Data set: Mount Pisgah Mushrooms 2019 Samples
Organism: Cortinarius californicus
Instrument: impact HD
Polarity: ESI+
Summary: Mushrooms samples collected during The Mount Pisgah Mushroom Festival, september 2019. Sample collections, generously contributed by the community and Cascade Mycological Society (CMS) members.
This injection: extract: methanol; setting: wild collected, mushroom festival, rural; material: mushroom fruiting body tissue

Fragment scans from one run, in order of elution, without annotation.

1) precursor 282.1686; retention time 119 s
282.168 11
238.173 2
237.162 11
236.160 100
221.147 8
218.149 2
209.146 4
165.081 5
127.087 3
110.045 11
99.053 3
95.032 3

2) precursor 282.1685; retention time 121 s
282.169 11
237.162 12
236.160 100
221.148 8
218.149 3
209.148 5
165.081 4
127.087 3
110.045 12
99.053 3

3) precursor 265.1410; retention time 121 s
231.047 3
203.051 3
179.052 2
175.054 2
166.065 12
153.081 2
149.038 3
129.078 2
121.058 9
120.055 100
116.045 12
110.043 2
103.027 12
93.041 2
86.067 2
84.999 4
72.049 31
70.034 5

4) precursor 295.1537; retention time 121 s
179.098 4
137.056 8
136.052 100
120.054 3
119.024 18
110.045 4
92.029 4
91.025 16
86.067 3

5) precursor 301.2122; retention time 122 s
301.213 4
189.069 10
188.052 19
178.073 6
177.067 100
175.099 18
159.056 15
158.096 22
158.068 13
146.038 12
144.078 4
143.100 6
132.057 4
131.064 4
130.073 12
129.078 6
129.050 4
128.046 52
116.045 9
114.078 7
110.044 7
102.028 5
100.048 19
98.067 6
86.068 7
84.052 23
72.049 8
70.033 9

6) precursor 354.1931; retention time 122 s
354.190 4
322.166 5
278.172 8
276.157 4
236.160 13
210.093 6
188.050 4
183.078 7
182.073 100
166.040 34
164.050 8
156.057 5
155.084 7
146.037 6
141.067 9
137.065 9
136.063 87
130.041 4
129.079 6
123.054 11
121.049 5
120.028 7
119.034 9
110.045 12
109.049 12
95.057 23
84.051 5
70.035 5

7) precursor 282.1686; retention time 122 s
282.168 10
237.162 11
236.160 100
221.148 8
218.148 2
209.147 4
165.081 5
127.087 3
122.046 2
110.045 12
99.052 3
95.032 2

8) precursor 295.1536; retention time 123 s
179.098 2
137.055 8
136.052 100
119.024 21
91.025 15
86.066 3

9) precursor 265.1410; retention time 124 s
207.046 2
203.053 3
166.066 11
131.024 2
121.058 6
120.055 100
116.044 13
103.027 10
86.068 3
84.999 3
72.049 33
70.033 4

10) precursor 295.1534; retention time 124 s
137.055 7
136.052 100
120.055 2
119.024 18
91.025 17

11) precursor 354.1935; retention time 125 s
322.164 6
306.168 4
278.172 6
276.155 6
237.161 5
236.160 35
188.050 4
183.075 5
182.072 92
166.040 29
164.050 9
155.086 4
146.037 5
141.068 14
136.063 100
129.077 9
123.056 10
121.052 5
120.054 5
120.030 7
119.035 8
116.044 6
110.045 11
109.050 8
95.057 18
86.067 7
84.050 5
81.041 5

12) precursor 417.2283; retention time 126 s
275.145 67
257.134 54
229.103 39
219.117 26
215.122 20
201.105 23
197.111 27
185.147 21
183.093 44
173.111 21
171.093 30
169.038 24
162.055 21
159.058 23
156.054 20
150.053 18
148.037 32
143.095 28
130.025 20
129.079 43
128.046 18
120.054 21
116.044 33
110.045 43
86.068 100
84.015 19
72.050 30
70.033 19

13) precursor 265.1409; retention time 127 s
166.065 14
131.025 2
121.058 8
120.055 100
116.045 9
103.027 9
73.052 3
72.049 41
70.034 3

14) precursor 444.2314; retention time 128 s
444.227 19
383.230 19
382.228 44
365.221 28
364.215 100
346.201 28
328.194 18
316.192 87
282.170 57
280.188 26
250.177 23
238.176 23
236.161 44
229.138 18
229.102 21
221.147 90
209.148 25
207.131 17
201.104 42
199.163 24
196.045 21
185.145 33
173.108 36
156.055 18
129.077 28
116.045 49
110.045 18
86.067 86

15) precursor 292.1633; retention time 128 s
189.037 2
178.051 17
160.039 4
142.027 3
137.056 6
136.052 100
129.078 2
121.039 3
120.055 3
120.029 2
119.024 23
118.040 3
114.029 4
107.022 2
91.025 27
86.067 3

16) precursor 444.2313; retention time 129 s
444.234 20
382.225 51
364.215 100
346.205 35
328.190 19
320.189 22
317.196 18
316.190 90
282.168 54
280.188 22
236.160 61
229.137 18
229.104 25
222.149 23
221.148 80
216.081 19
209.145 22
207.134 26
201.106 47
199.162 24
198.071 21
197.111 20
185.146 30
173.108 32
169.112 31
129.078 46
116.045 53
86.067 75

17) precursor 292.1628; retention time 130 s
189.036 3
178.051 34
176.070 4
160.039 5
148.038 3
137.057 4
136.052 100
132.041 4
129.077 5
120.055 4
120.028 2
119.023 19
118.040 4
114.029 9
112.015 2
110.046 6
91.025 22
86.066 5
70.033 2

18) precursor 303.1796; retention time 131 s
303.180 43
288.148 6
204.046 2
189.065 5
188.052 23
178.069 4
177.067 100
174.055 4
170.040 4
159.057 26
158.095 6
147.039 3
146.037 11
144.056 7
143.094 3
141.042 3
132.056 5
130.041 3
129.077 4
127.086 7
115.025 4
111.029 3
110.044 8
96.016 2
86.067 8
84.050 4
72.050 4
70.034 3

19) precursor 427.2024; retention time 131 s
391.178 22
389.165 15
373.167 21
344.158 27
343.157 86
341.142 17
264.112 28
244.080 13
217.107 17
216.106 100
215.120 15
213.106 17
199.087 14
198.094 31
197.109 13
185.146 13
182.097 19
180.083 17
175.100 13
150.069 90
136.052 22
129.077 39
120.055 34
116.045 26
110.045 30
86.067 38
84.051 19
70.034 20

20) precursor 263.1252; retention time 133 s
121.059 6
120.055 100
116.045 25
103.027 12
93.041 2
86.066 3
84.999 3
84.051 2
70.034 8

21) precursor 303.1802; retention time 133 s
303.179 39
288.146 4
286.133 3
189.067 5
188.052 16
178.070 6
177.067 100
174.056 4
170.039 3
160.059 3
159.056 22
158.095 5
157.110 2
146.037 6
144.057 5
143.095 2
132.056 6
130.041 2
129.078 4
127.087 4
115.024 5
111.029 3
110.045 4
86.067 9
84.051 3
72.049 3

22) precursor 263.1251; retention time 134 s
121.059 8
120.055 100
116.045 26
103.027 13
86.067 4
70.033 7

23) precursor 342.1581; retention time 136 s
340.166 5
237.108 4
228.045 4
210.035 6
209.113 6
201.105 6
193.115 3
191.100 5
187.088 3
175.102 10
171.137 8
170.133 100
169.078 4
156.079 3
156.057 3
154.004 7
141.079 6
141.042 4
129.077 11
127.060 3
120.055 4
116.046 5
111.030 4
110.044 6
86.067 15
84.051 6
72.049 5
70.033 4

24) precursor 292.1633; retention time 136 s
272.077 6
236.110 4
226.070 8
189.036 12
179.054 5
178.051 100
176.071 7
161.039 4
160.039 21
148.039 4
142.027 10
136.052 5
132.041 12
130.026 8
129.077 13
124.015 6
120.055 8
114.029 20
110.045 14
103.027 4
102.027 6
91.027 6
86.067 7
84.052 8
84.015 6
74.029 4
70.034 5
69.002 3

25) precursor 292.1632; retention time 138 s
272.076 7
257.030 5
236.114 7
226.071 9
220.118 5
189.035 13
178.051 100
176.071 8
161.039 10
160.039 25
148.037 4
142.027 8
136.051 6
132.040 8
130.025 8
129.077 13
124.014 7
120.056 8
114.029 23
110.044 12
103.026 4
96.017 4
91.025 9
86.067 8
84.051 8
84.015 4
74.028 6
69.002 5

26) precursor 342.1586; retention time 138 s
237.113 3
228.048 3
210.035 5
209.111 7
201.105 5
191.099 5
186.104 6
175.100 7
171.136 8
170.133 100
157.039 3
154.005 8
152.050 3
141.078 5
141.042 6
136.051 4
132.077 3
130.061 3
129.078 12
127.061 5
120.055 5
116.044 5
110.044 8
86.067 11
84.052 4
84.016 4
72.049 4
70.034 7

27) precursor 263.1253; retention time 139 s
148.038 6
121.058 7
120.055 100
116.045 22
103.027 11
84.051 2
70.033 7

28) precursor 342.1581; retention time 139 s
219.043 4
210.034 10
209.110 5
201.106 5
191.100 3
187.088 4
186.103 3
175.102 5
173.036 3
171.137 7
170.133 100
169.078 5
156.057 3
154.005 6
152.048 3
141.080 6
136.053 3
129.078 11
127.087 4
127.063 3
120.055 6
116.044 4
112.061 3
110.045 10
86.067 12
84.051 5
84.015 5
70.033 4

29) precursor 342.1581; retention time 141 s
340.170 2
312.153 2
219.043 4
210.036 7
207.095 3
187.091 4
186.106 3
175.100 5
173.036 3
171.136 9
170.133 100
156.055 4
154.005 8
144.043 2
141.079 3
136.051 2
129.078 8
127.086 4
127.063 3
120.055 5
118.060 2
116.045 3
110.044 12
86.067 11
84.051 5
84.015 3
72.050 3
70.034 4

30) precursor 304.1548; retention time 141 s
289.151 7
288.147 71
288.074 6
287.126 6
286.151 8
260.149 8
205.080 8
189.056 7
188.051 100
177.067 6
174.058 7
172.039 10
170.039 21
159.070 78
146.037 35
144.057 32
143.095 16
142.042 7
132.057 28
130.040 11
129.078 8
120.054 6
110.044 17
103.026 7
86.067 24
84.052 12
72.049 15
70.033 6

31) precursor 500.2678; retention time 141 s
500.270 12
387.179 33
339.231 22
330.156 55
268.153 17
254.137 29
245.171 13
243.119 12
233.098 17
226.140 31
215.120 12
199.162 13
197.111 44
185.145 13
171.092 16
170.117 16
169.113 100
156.059 14
155.060 71
143.095 15
129.078 35
127.061 29
120.056 13
116.044 15
110.044 16
86.067 38
72.050 13
70.034 26

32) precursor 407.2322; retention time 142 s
389.220 8
372.213 5
371.210 27
354.202 5
353.198 24
325.198 6
324.190 19
323.186 93
277.178 8
276.130 4
258.120 11
245.170 10
240.108 4
231.126 13
230.123 100
213.114 6
212.111 36
210.095 17
196.115 22
194.099 12
170.097 4
168.081 7
165.089 6
164.086 52
132.078 3
128.082 6
96.016 7
86.067 14

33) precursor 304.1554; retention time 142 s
289.149 8
288.147 100
286.154 5
274.152 12
260.151 11
242.066 5
205.079 5
189.056 8
188.051 75
172.040 5
170.040 12
160.071 7
159.070 58
146.038 32
144.058 28
143.094 9
136.052 5
133.063 7
132.056 25
130.040 11
129.077 10
120.056 5
110.044 10
103.028 5
86.067 18
84.051 6
72.049 13
70.034 6

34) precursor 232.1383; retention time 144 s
202.068 3
189.039 3
185.051 4
174.072 4
168.115 3
168.060 3
157.058 4
156.059 3
144.058 6
143.050 3
139.062 3
138.105 3
131.059 4
130.039 4
129.080 6
127.060 4
120.057 8
118.024 100
112.062 3
110.045 5
95.057 7
91.025 4
90.027 41
88.011 16
86.067 14
84.051 18
72.013 26
69.997 5

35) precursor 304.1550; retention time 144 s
289.152 10
288.147 100
288.075 2
274.152 16
260.151 10
256.140 4
242.066 2
205.081 4
190.067 3
189.053 4
188.052 39
170.040 7
160.074 3
159.070 31
158.071 2
146.037 15
144.058 10
142.041 3
133.063 5
132.056 10
130.040 4
129.078 5
120.055 3
116.045 3
110.045 5
86.067 8
84.051 3
72.049 5

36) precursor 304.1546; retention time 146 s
288.147 23
287.125 5
275.156 3
274.152 25
260.150 4
256.141 7
205.079 10
189.054 10
188.052 100
170.040 14
160.072 4
160.055 4
159.070 51
156.117 4
146.037 34
144.058 23
142.042 7
133.060 3
132.057 22
130.041 10
129.079 7
120.055 4
116.044 4
110.044 11
103.028 3
86.066 10
84.051 6
72.049 12

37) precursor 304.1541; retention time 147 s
288.149 2
287.129 2
274.152 16
256.140 4
205.079 9
189.055 10
188.052 100
170.040 12
160.073 3
160.053 2
159.070 42
156.116 2
147.041 4
146.037 36
144.058 20
142.042 4
133.059 2
132.056 17
130.041 8
129.078 3
127.062 2
120.056 2
118.039 4
110.044 3
86.067 4
84.051 2
72.049 10
70.034 2

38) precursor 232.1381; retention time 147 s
204.118 6
198.065 2
189.084 4
188.109 2
159.069 3
151.065 2
144.058 2
132.057 3
130.060 3
130.039 3
129.079 3
120.056 6
120.028 2
119.029 5
118.025 100
110.045 11
105.042 4
103.027 3
100.013 4
98.032 2
91.027 5
90.026 46
88.010 14
86.068 4
84.051 8
79.023 3
72.013 26
70.033 2

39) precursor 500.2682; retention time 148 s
500.265 10
388.182 6
387.180 27
367.224 6
339.229 16
331.160 9
330.155 53
268.151 11
254.136 30
243.119 7
233.097 17
226.138 28
215.122 6
201.106 5
198.114 6
197.110 37
183.129 6
171.093 9
170.115 12
169.113 100
156.061 8
155.060 77
143.094 7
129.078 13
127.062 32
110.046 6
86.067 23
70.033 19

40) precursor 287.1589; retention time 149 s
287.158 100
268.142 44
228.107 53
227.123 26
220.118 14
210.132 15
184.113 25
182.099 35
181.114 53
175.099 55
174.066 72
170.040 17
166.102 18
158.071 30
153.116 38
144.057 26
130.074 20
130.041 14
129.078 28
128.057 24
116.045 54
112.061 23
110.044 39
86.068 23
86.030 20
85.036 19
84.051 22
70.034 61

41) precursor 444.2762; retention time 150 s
386.208 3
341.246 6
271.171 7
270.168 41
232.113 6
229.102 3
228.118 3
215.122 4
214.146 6
213.142 39
201.106 6
186.149 12
185.145 100
183.094 3
175.089 9
171.092 9
162.054 4
157.075 26
155.059 3
136.053 5
130.081 4
129.078 47
116.045 5
110.045 6
87.071 4
86.067 46
72.050 17
70.033 6

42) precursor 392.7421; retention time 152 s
362.195 21
354.205 32
339.230 7
285.144 9
257.145 7
240.121 7
234.093 28
227.141 11
226.139 76
217.065 44
216.081 30
213.143 37
186.149 12
185.146 100
183.130 7
164.049 17
136.052 8
130.081 7
130.026 30
129.078 78
120.056 13
116.045 8
110.044 12
86.067 72
84.051 9
84.015 8
72.049 10
70.033 9

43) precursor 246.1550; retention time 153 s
242.185 2
158.072 2
157.083 2
138.106 3
133.066 3
133.043 4
132.078 3
132.042 98
130.061 2
120.055 6
116.044 3
114.029 10
112.062 4
110.045 10
104.043 17
103.028 4
102.027 21
96.015 4
91.026 3
88.010 60
87.034 4
86.067 17
86.031 100
84.998 2
84.051 6
84.015 7
74.029 7
70.033 7

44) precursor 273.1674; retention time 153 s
210.132 2
209.092 5
207.095 4
160.039 19
159.054 10
143.031 2
142.027 42
140.011 3
130.025 39
129.078 2
127.088 2
120.055 2
115.032 6
114.029 100
113.045 5
110.046 3
102.028 3
96.016 10
86.066 2
85.000 2
84.051 3
84.015 36
70.035 2
68.018 7

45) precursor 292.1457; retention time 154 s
200.110 8
184.151 3
183.139 3
182.134 26
178.033 23
172.112 4
166.033 6
154.100 9
149.004 31
136.056 3
130.992 4
129.078 6
127.087 13
120.056 5
116.044 3
115.033 4
114.029 100
112.086 18
110.044 3
105.009 13
99.053 5
86.067 4
86.031 9
85.994 3
84.051 8
73.992 3
70.033 5
68.018 9

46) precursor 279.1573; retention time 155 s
121.059 7
120.055 100
103.027 10
86.067 14

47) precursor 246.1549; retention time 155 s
133.045 4
132.042 100
129.080 3
120.056 5
114.028 5
110.045 2
104.044 21
102.027 19
89.013 3
88.010 56
87.034 3
86.068 5
86.030 95
84.052 4
84.014 2
74.028 3
70.034 2
69.998 3
68.018 3

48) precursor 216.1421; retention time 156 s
170.133 13
156.119 2
148.053 3
138.105 6
103.030 5
102.027 100
99.051 2
84.015 2
74.029 43

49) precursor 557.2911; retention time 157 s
557.292 16
539.280 14
442.260 15
424.250 21
396.254 11
388.182 14
387.180 50
331.159 10
330.156 41
311.161 16
262.152 25
254.136 44
233.097 11
228.118 11
226.139 32
216.117 24
201.105 11
197.110 32
171.093 15
169.113 46
156.060 16
155.060 100
143.095 22
129.078 35
127.062 35
116.044 10
86.067 20
70.033 12

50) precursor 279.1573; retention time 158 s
166.066 14
121.058 4
120.055 61
103.027 2
87.070 4
86.067 100
69.038 8

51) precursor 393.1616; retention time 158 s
267.051 5
263.156 4
262.153 29
218.068 2
217.065 28
200.037 9
199.054 5
186.003 3
171.056 8
161.078 3
159.062 5
154.028 17
153.044 4
137.998 14
136.038 5
131.028 6
130.026 100
129.078 2
127.087 3
120.970 8
120.055 3
110.045 3
88.010 8
84.015 27
